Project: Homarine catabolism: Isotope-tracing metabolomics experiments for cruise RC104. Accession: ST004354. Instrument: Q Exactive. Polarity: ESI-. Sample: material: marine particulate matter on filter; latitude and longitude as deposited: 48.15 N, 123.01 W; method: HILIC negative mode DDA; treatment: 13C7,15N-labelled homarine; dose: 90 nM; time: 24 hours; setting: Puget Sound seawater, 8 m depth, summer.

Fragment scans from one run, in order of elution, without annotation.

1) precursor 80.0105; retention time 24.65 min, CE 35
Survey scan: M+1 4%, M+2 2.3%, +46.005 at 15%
50.0025:100 61.9695:100

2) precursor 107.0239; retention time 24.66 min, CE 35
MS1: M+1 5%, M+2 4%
64.0054:11 64.0181:3 65.0133:100 65.9973:41 107.0240:22

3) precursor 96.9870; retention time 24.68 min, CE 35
56.9946:100 80.9157:4

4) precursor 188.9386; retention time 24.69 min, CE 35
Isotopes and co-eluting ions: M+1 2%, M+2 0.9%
56.9946:98 59.9841:14 162.9596:6 188.9388:100

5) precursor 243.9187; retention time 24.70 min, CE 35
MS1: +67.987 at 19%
56.9946:21 59.9841:3 162.9592:7 188.9387:100 206.9494:52 243.9189:7

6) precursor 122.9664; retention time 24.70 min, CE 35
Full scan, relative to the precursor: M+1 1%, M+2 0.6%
56.9946:100 59.9840:33 65.0133:8 78.8776:2 80.9198:3 81.0446:6 96.0077:3 120.9562:3 122.9664:11

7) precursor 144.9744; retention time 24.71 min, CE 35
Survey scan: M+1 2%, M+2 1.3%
56.9946:100 60.9919:11 68.0724:5 71.0303:6 78.0078:4 100.9844:14 118.0400:15

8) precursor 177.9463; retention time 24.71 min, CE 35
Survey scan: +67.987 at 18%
65.0132:3 65.9973:5 68.0129:3 71.9817:100 107.0239:4 109.0397:3 119.0241:3 121.0397:4 133.0397:3 136.0506:3 137.0346:4 148.0508:3 151.0504:6 160.0508:3

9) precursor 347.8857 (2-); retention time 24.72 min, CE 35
56.9946:12 59.9841:3 162.9594:7 188.9387:100 206.9495:38 294.9036:72 312.9145:34 347.8859:18 356.9048:4 400.8679:85 401.8702:3 506.8325:12

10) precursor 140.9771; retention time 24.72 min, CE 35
56.9946:100 63.9612:60 70.9085:36 71.0225:33 74.0484:30 74.9926:76 83.0239:47 83.0710:31 90.9107:33 98.0237:79 99.0189:45 99.0551:55 111.0189:37 114.0084:38

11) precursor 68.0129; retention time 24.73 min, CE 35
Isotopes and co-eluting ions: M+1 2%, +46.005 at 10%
50.0024:37 65.9973:3 68.0130:100

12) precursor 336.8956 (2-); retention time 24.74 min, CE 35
162.9590:4 188.9387:48 190.9430:59 206.9495:20 208.9537:24 246.9298:5 294.9036:18 296.9078:100 312.9142:11 314.9187:57 334.8963:16 356.9038:3 358.9085:22 400.8676:4

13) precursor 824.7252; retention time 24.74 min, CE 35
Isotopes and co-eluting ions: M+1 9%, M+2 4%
188.9387:12 193.7725:2 223.1912:2 257.8154:2 263.1692:2 294.9035:9 312.9148:4 400.8677:100 506.8322:31 546.2944:3 612.7958:35 668.3707:3 718.7631:13 824.7258:98

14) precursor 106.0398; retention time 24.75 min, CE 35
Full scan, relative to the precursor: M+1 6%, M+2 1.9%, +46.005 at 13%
64.0180:11 65.0133:16 65.9973:3 77.0132:1 78.9040:1 79.0289:1 106.0399:100

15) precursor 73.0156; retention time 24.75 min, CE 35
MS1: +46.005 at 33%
52.8730:2 54.2648:2 55.2424:2 56.8234:2 57.1591:2 57.9923:7 65.2116:2 73.0157:100

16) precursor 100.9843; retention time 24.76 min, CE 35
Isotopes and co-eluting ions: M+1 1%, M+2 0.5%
56.9946:100 60.9919:41 96.9850:4

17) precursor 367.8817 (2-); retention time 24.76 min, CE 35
56.9946:7 122.9665:3 162.9594:4 188.9387:85 206.9494:35 228.9315:13 294.9035:69 312.9144:39 334.8963:44 347.8858:39 356.9043:4 367.8818:8 400.8677:100 506.8321:14

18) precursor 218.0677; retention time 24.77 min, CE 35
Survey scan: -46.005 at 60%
56.9946:45 65.9973:11 71.9817:88 72.0079:29 122.9665:27 140.9772:14 148.0507:11 162.9593:100 166.9567:9 177.9464:88 188.9387:77 191.0567:10 206.9494:33 218.0678:8

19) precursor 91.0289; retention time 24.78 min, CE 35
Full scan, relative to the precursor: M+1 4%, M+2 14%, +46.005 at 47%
50.0024:22 64.0054:1 64.0180:4 65.0133:3 68.0855:1 71.0138:1 74.9896:7 91.0289:100

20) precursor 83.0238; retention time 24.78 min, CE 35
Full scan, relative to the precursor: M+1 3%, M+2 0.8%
65.0133:5 65.9974:1 68.0004:3 83.0238:100

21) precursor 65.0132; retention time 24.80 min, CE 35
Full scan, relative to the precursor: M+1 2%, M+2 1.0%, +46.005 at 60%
64.0055:5 65.0133:100

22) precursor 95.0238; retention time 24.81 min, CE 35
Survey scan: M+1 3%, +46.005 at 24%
50.0024:8 65.0133:3 65.9973:3 67.0289:8 68.0130:41 76.9688:100 78.9177:8 95.0238:57

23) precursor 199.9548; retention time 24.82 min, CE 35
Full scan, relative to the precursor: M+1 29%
65.0133:10 65.9974:5 80.9156:11 92.0243:5 93.9898:100 94.9918:16 106.0398:6 119.0242:5 120.9712:6 130.0402:6 146.0350:12 158.0350:6 173.0464:22 173.0828:5

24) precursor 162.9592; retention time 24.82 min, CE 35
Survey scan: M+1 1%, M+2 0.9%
56.9946:100 96.9871:3 122.9665:66 140.9771:40 162.9592:17

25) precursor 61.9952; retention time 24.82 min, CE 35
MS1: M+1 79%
60.9919:1 61.9871:95 61.9952:100

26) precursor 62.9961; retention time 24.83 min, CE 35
62.9961:100

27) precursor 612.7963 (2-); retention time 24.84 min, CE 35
188.9386:4 206.9495:2 294.9035:18 312.9144:10 400.8677:88 506.8321:44 559.8143:2 612.7964:100

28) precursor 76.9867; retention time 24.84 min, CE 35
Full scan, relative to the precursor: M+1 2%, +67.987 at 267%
59.9841:100 76.9868:6

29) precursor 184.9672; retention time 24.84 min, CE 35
50.9135:56 74.0612:65 80.9763:54 120.9230:58 144.9990:88 158.0352:100 167.8808:66 174.2022:64

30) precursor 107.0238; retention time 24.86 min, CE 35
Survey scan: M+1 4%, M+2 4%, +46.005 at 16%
64.0055:11 64.0180:2 65.0133:100 65.9973:42 66.0085:6 107.0240:20

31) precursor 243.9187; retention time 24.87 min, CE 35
56.9946:23 59.9841:2 162.9593:8 188.9387:100 206.9495:52 217.0727:2 243.9189:6

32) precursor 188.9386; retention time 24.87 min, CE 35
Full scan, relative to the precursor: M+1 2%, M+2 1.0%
56.9946:93 59.9841:11 162.9593:6 188.9387:100

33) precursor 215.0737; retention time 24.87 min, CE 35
65.9570:9 65.9973:3 66.9649:19 93.0526:4 138.0386:3 142.9964:4 143.9999:5 144.0083:5 147.0998:9 149.1156:12 161.0347:3 188.0457:5 188.0569:3 215.0737:100

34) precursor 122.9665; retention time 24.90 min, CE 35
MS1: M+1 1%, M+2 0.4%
56.9946:100 59.9841:30 65.0133:10 78.0460:3 81.0447:9 91.9967:3 110.8903:3 122.9666:12

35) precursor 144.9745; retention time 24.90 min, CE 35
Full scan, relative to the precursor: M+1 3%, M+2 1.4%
56.9946:100 60.9919:7 100.9844:9 115.0616:7 118.0398:26

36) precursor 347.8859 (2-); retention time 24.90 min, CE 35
56.9946:12 162.9593:5 188.9387:100 206.9494:38 216.7656:3 294.9036:66 312.9145:32 347.8858:18 356.9048:4 400.8679:77 401.8706:2 506.8325:12

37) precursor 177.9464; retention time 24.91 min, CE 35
56.9946:9 65.0133:3 65.9973:5 68.0130:4 71.9817:100 107.0239:5 109.0396:4 121.0397:4 122.9665:7 137.0347:5 140.9772:5 151.0503:8 160.0509:4 166.9568:3

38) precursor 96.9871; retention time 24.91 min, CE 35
56.9946:100 69.0083:2 78.9657:2 80.9157:6 82.0160:3

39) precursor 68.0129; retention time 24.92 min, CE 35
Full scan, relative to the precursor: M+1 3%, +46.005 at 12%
50.0024:35 65.9973:3 68.0129:100

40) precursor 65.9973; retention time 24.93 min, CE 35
65.9973:100 66.0085:96

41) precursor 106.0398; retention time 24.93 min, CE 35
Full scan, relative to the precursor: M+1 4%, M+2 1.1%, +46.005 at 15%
52.0454:1 64.0180:9 65.0133:16 65.9973:4 73.9135:1 73.9677:1 73.9996:1 79.0289:1 104.0294:1 106.0399:100

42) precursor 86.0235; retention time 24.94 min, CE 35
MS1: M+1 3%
55.9187:2 57.9922:6 58.0286:5 59.0126:3 68.0130:5 73.9199:2 78.9476:2 80.8963:2 83.9226:2 86.0235:100

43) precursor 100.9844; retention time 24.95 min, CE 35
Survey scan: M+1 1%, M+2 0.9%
56.9946:100 58.9947:7 60.9919:41 73.8751:9

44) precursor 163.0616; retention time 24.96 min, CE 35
56.9946:100 96.9870:3 122.9664:65 140.9771:41

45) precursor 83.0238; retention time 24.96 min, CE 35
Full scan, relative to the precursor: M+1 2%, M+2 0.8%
65.0133:4 65.9973:1 68.0004:3 83.0239:100

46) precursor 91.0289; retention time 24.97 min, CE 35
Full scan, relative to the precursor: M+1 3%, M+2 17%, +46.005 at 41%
50.0024:20 64.0054:1 64.0180:4 65.0132:3 74.9895:5 91.0289:100

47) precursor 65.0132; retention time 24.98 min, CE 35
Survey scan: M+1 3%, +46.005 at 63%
64.0055:4 65.0133:100

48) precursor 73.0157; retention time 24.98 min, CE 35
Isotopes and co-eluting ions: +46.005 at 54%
50.9060:2 54.1234:2 56.0130:2 56.3378:2 56.8416:2 57.9922:10 70.5939:2 70.8709:2 73.0157:100

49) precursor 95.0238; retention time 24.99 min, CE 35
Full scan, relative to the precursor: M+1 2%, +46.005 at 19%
50.0024:7 58.9707:2 65.0133:3 65.9974:4 67.0290:8 68.0130:46 76.9688:100 78.9176:9 95.0239:66

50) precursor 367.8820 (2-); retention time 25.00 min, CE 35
56.9946:6 162.9592:5 188.9387:82 206.9494:30 215.3343:4 228.9314:11 294.9035:63 312.9143:33 334.8963:47 347.8857:35 356.9045:6 367.8821:6 400.8677:100 506.8322:13
